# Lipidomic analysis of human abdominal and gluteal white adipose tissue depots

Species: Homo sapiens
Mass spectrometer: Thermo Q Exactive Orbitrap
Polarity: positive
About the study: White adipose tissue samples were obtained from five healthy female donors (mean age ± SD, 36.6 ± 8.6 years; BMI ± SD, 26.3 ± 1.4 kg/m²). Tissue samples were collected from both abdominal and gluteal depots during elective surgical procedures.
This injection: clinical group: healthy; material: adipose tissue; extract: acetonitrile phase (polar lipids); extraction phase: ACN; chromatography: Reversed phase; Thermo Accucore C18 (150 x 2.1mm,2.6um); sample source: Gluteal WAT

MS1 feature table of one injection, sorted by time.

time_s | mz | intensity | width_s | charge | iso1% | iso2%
89 | 363.3107 | 4.4e4 | 16 | - | - | -
91 | 343.1546 | 5.3e5 | 8 | - | - | -
91 | 363.8709 | 4.0e4 | 61 | - | - | -
91 | 328.2570 | 3.9e4 | 35 | - | - | -
94 | 437.3748 | 1.5e5 | 11 | - | - | -
94 | 351.2532 | 1.4e5 | 24 | - | - | -
94 | 339.2170 | 1.2e5 | 14 | - | - | -
94 | 652.3817 | 7.9e4 | 13 | - | - | -
94 | 344.3164 | 5.3e4 | 24 | - | - | -
94 | 404.8199 | 3.5e4 | 53 | - | - | -
97 | 346.3321 | 3.8e5 | 13 | 1 | 23 | -
97 | 293.1753 | 3.8e5 | 13 | - | - | -
97 | 265.2167 | 3.0e5 | 13 | - | - | -
97 | 312.2538 | 2.0e5 | 13 | - | - | -
97 | 384.3478 | 1.7e5 | 13 | - | - | -
97 | 294.2430 | 1.2e5 | 16 | - | - | -
97 | 319.2255 | 1.2e5 | 54 | - | - | -
97 | 286.2745 | 7.5e4 | 32 | - | - | -
100 | 616.1779 | 3.4e5 | 16 | 1 | 37 | -
100 | 353.2692 | 1.6e5 | 29 | - | - | -
100 | 477.0971 | 1.4e5 | 19 | - | - | -
100 | 425.1353 | 1.3e5 | 19 | - | - | -
100 | 648.3867 | 1.2e5 | 11 | - | - | -
100 | 261.2218 | 5.4e4 | 11 | - | - | -
100 | 408.8516 | 4.4e4 | 43 | - | - | -
100 | 398.3636 | 3.8e4 | 32 | - | - | -
100 | 412.3427 | 3.7e4 | 42 | - | - | -
102 | 357.1476 | 4.1e5 | 19 | 1 | 21 | -
102 | 398.3272 | 1.5e5 | 40 | - | - | -
102 | 418.8807 | 9.5e4 | 145 | - | - | -
102 | 499.0796 | 8.4e4 | 13 | - | - | -
102 | 442.1256 | 6.8e4 | 16 | - | - | -
102 | 493.1231 | 6.5e4 | 19 | - | - | -
102 | 398.1744 | 5.8e4 | 11 | - | - | -
102 | 487.1060 | 5.2e4 | 13 | - | - | -
102 | 555.0937 | 5.2e4 | 13 | - | - | -
102 | 652.4129 | 4.3e4 | 53 | - | - | -
102 | 432.3331 | 4.2e4 | 21 | - | - | -
102 | 545.4618 | 3.8e4 | 56 | - | - | -
105 | 291.2316 | 6.3e4 | 61 | - | - | -
